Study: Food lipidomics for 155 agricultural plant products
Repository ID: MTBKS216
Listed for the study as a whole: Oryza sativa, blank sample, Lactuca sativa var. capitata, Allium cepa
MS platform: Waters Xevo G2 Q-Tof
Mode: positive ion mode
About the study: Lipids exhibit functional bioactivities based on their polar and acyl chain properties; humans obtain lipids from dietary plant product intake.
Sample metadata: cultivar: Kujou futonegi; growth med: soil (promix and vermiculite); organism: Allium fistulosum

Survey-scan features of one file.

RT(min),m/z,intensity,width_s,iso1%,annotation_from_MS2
2.34,646.456,4.8e3,5,49,
2.35,256.263,4.1e3,3,-,
2.35,702.466,3.3e3,5,44,
2.41,784.474,2.4e3,3,31,
2.47,1136.994,8.1e3,4,189,
2.49,566.398,6.2e3,7,-,
2.49,748.472,5.0e3,4,-,
2.53,601.421,1.1e5,8,40,C40H57O4+
2.53,600.415,6.3e4,10,-,
2.53,583.413,3.5e4,8,44,
2.53,565.402,1.2e4,8,-,
2.53,181.124,3.8e3,11,-,
2.53,678.465,3.7e3,7,26,
2.55,181.122,3.6e3,9,-,
2.55,567.405,1.8e3,7,-,
2.57,599.407,5.9e3,8,-,
2.57,636.419,4.4e3,7,38,
2.59,828.539,5.3e3,6,46,
2.61,786.488,1.1e4,3,40,
2.63,282.221,1.0e4,3,-,
2.63,617.417,2.6e3,14,48,
2.68,601.422,1.9e5,5,42,C40H57O4+
2.75,804.535,5.9e3,5,43,
2.78,762.487,2.7e4,4,40,
2.78,284.294,7.1e3,4,19,
2.83,311.236,5.0e3,4,-,
2.84,228.196,2.2e3,4,-,
2.92,1066.227,3.6e3,4,242,
2.92,808.553,2.0e3,4,54,
2.93,773.515,2.5e3,6,-,
2.94,824.548,4.6e3,4,46,
2.94,611.461,2.4e3,7,41,
2.94,776.505,1.6e3,5,54,
2.95,806.538,3.1e3,4,39,
2.95,813.494,1.7e3,5,-,
2.96,813.510,2.2e3,4,71,
2.96,789.506,2.1e3,4,53,
3.03,567.420,3.2e3,11,34,
3.05,584.419,9.1e3,8,-,
3.07,585.425,1.4e4,6,41,
3.07,812.540,2.2e3,4,-,
3.07,854.591,2.2e3,8,-,
3.07,599.399,2.1e3,10,-,
3.09,311.294,2.0e3,4,-,
3.11,391.283,6.2e4,5,27,
3.11,149.023,2.1e4,6,10,
3.11,167.034,9.5e3,6,7,
3.11,279.159,9.3e3,6,-,
3.11,209.080,2.8e3,7,-,
3.11,413.265,2.1e3,6,-,
3.13,369.350,4.9e3,5,-,
3.13,790.520,3.6e3,6,49,
3.13,566.441,2.7e3,3,-,
3.14,381.335,3.9e3,5,-,
3.14,814.545,1.7e3,8,-,
3.16,395.367,1.6e4,4,-,
3.16,592.456,1.1e4,5,-,
3.19,808.555,9.4e3,8,54,
3.19,796.546,2.5e3,8,-,
3.20,856.520,1.3e5,4,52,C45H78NO12S+
3.21,788.542,1.2e4,3,43,
3.21,784.545,6.8e3,7,51,
3.21,770.535,2.8e3,7,36,
3.24,543.437,3.4e3,3,39,
3.24,715.454,2.6e3,4,37,
3.24,826.590,1.8e3,7,-,
3.24,732.475,4.7e3,4,-,
3.24,312.326,2.4e3,6,-,
3.24,782.491,1.9e3,4,-,
3.25,383.365,5.0e3,4,-,
3.27,580.450,2.5e3,3,39,
3.28,600.420,2.8e3,3,-,
3.30,738.506,7.2e3,4,59,
3.31,784.516,4.8e3,9,40,
3.31,595.470,2.1e3,3,-,
3.33,338.341,2.9e4,5,26,
3.33,545.456,4.7e3,5,-,
3.33,717.467,3.3e3,9,30,
3.33,772.540,1.8e3,7,37,
3.34,735.496,1.9e3,9,-,
3.36,858.537,6.0e4,4,50,
3.36,810.568,2.8e3,9,-,
3.36,808.540,2.8e3,8,-,
3.36,986.583,2.4e3,6,65,
3.36,798.567,2.0e3,13,-,
3.38,397.382,5.5e4,6,33,C29H49+
3.38,594.471,3.7e4,6,-,
3.38,596.476,3.3e3,9,-,
3.41,909.533,3.0e3,6,-,
3.44,429.315,4.4e3,6,-,
3.44,419.313,3.0e3,8,-,
3.46,551.422,3.7e5,7,43,
3.46,568.425,5.9e4,8,-,
3.46,569.430,5.2e4,8,33,
3.46,613.422,1.3e4,9,-,
3.46,740.519,1.3e4,4,46,
3.46,567.418,1.3e4,7,-,
3.46,585.428,9.9e3,7,42,
3.46,345.257,5.4e3,9,-,
3.46,175.148,3.9e3,7,-,
3.46,627.475,3.5e3,10,-,
3.46,534.415,3.4e3,8,-,
3.46,193.159,2.4e3,7,-,
3.46,307.238,2.2e3,7,-,
3.46,135.117,1.7e3,7,-,
3.48,834.535,8.3e4,6,47,
3.48,724.490,8.1e3,7,-,
3.48,784.543,6.2e3,17,-,
3.48,547.473,1.9e3,15,-,
3.48,959.567,1.6e3,8,-,
3.52,954.612,1.2e6,8,54,
3.52,339.324,8.1e4,7,-,
3.52,833.517,5.7e3,11,-,
3.52,335.257,4.2e3,7,-,
3.52,937.588,3.2e3,9,-,
3.55,760.508,1.3e5,10,-,
3.55,572.474,3.8e4,7,-,
3.55,850.541,7.0e3,8,49,
3.60,778.535,3.6e5,9,50,C44H76NO8P [M+H]+
3.60,1523.023,1.4e4,7,-,
3.60,781.546,1.1e4,9,17,
3.60,824.535,5.6e3,12,41,
3.60,1506.004,2.5e3,9,-,
3.63,573.484,1.0e5,9,43,
3.63,745.497,7.3e4,9,46,C40H73O10P [M+H]+
3.63,763.527,6.2e4,9,28,
3.63,523.468,7.5e3,6,-,
3.66,568.424,2.9e4,10,-,
3.66,726.503,2.8e4,11,-,
3.66,767.537,5.0e3,8,-,
3.66,597.485,4.9e3,13,-,
3.66,570.429,3.1e3,11,-,
3.70,956.626,2.8e5,11,-,
3.70,551.421,7.2e4,8,45,
3.70,958.633,5.5e4,10,-,
3.70,852.555,3.4e4,13,46,
3.70,836.540,3.1e4,10,-,
3.70,700.487,1.8e4,10,41,
3.70,755.537,5.1e3,6,-,
3.70,803.548,3.3e3,11,-,
3.77,792.558,2.7e6,9,49,
3.77,615.488,3.6e4,7,-,
3.77,335.257,3.1e4,17,-,
3.77,776.535,1.7e4,9,32,
3.77,834.591,1.1e4,13,-,
3.77,758.525,7.1e3,11,20,
3.77,337.271,6.8e3,9,-,
3.81,780.551,4.2e5,9,50,C44H78NO8P [M+H]+
3.81,764.541,9.5e4,7,47,PG 34:2; C40H75O10P [M+NH4]+
3.81,575.501,7.7e4,9,43,
3.81,747.515,5.6e4,7,45,
3.81,702.504,1.7e4,9,42,
3.81,1527.060,1.2e4,7,-,
3.81,862.570,8.6e3,7,46,
3.81,743.538,6.9e3,18,-,
3.81,685.478,4.0e3,15,-,
3.81,1477.041,3.9e3,15,88,
3.81,1487.045,2.1e3,15,-,
3.81,1530.068,1.9e3,11,-,
3.85,932.629,5.8e5,6,54,
3.85,728.520,3.0e4,11,43,
3.85,738.515,3.0e4,11,-,
3.85,1491.046,1.3e4,20,101,
3.85,721.500,8.9e3,6,40,
3.85,1466.029,6.5e3,13,-,
3.85,599.502,6.3e3,11,39,
3.85,711.495,6.0e3,6,55,
3.85,429.370,5.2e3,17,-,
3.85,313.272,3.3e3,23,-,
3.85,688.488,3.2e3,11,-,
3.85,937.585,2.4e3,11,-,
3.88,958.645,1.3e5,6,58,
3.88,768.555,2.4e4,13,-,
3.88,806.569,4.2e3,11,42,
3.88,698.549,3.1e3,11,-,
3.92,891.562,9.8e3,6,-,
3.92,1479.063,5.1e3,6,-,
3.92,1468.049,4.0e3,10,-,
3.92,1442.019,2.7e3,11,-,
3.95,756.551,6.9e5,9,46,C42H78NO8P [M+H]+
3.95,1539.115,2.5e4,7,-,
3.95,759.561,2.0e4,9,-,
3.95,723.514,1.1e4,11,-,
3.95,617.506,7.9e3,11,-,
3.95,1505.075,7.5e3,11,-,
3.95,1513.103,7.1e3,8,-,
3.95,1534.102,5.3e3,7,-,
3.95,587.520,5.0e3,9,-,
3.95,1494.061,2.2e3,11,-,
3.99,782.566,1.4e6,9,46,
3.99,794.575,4.2e5,7,49,
3.99,714.505,1.2e5,9,46,PE 34:3; C39H72NO8P [M+H]+
3.99,615.497,6.2e4,7,-,
3.99,1565.128,2.8e4,7,-,
3.99,744.553,2.2e4,11,44,
3.99,1559.109,9.1e3,11,-,
3.99,1498.077,8.6e3,9,25,
3.99,1454.020,7.4e3,13,-,
3.99,1443.038,5.1e3,11,115,
3.99,1472.062,4.8e3,13,31,
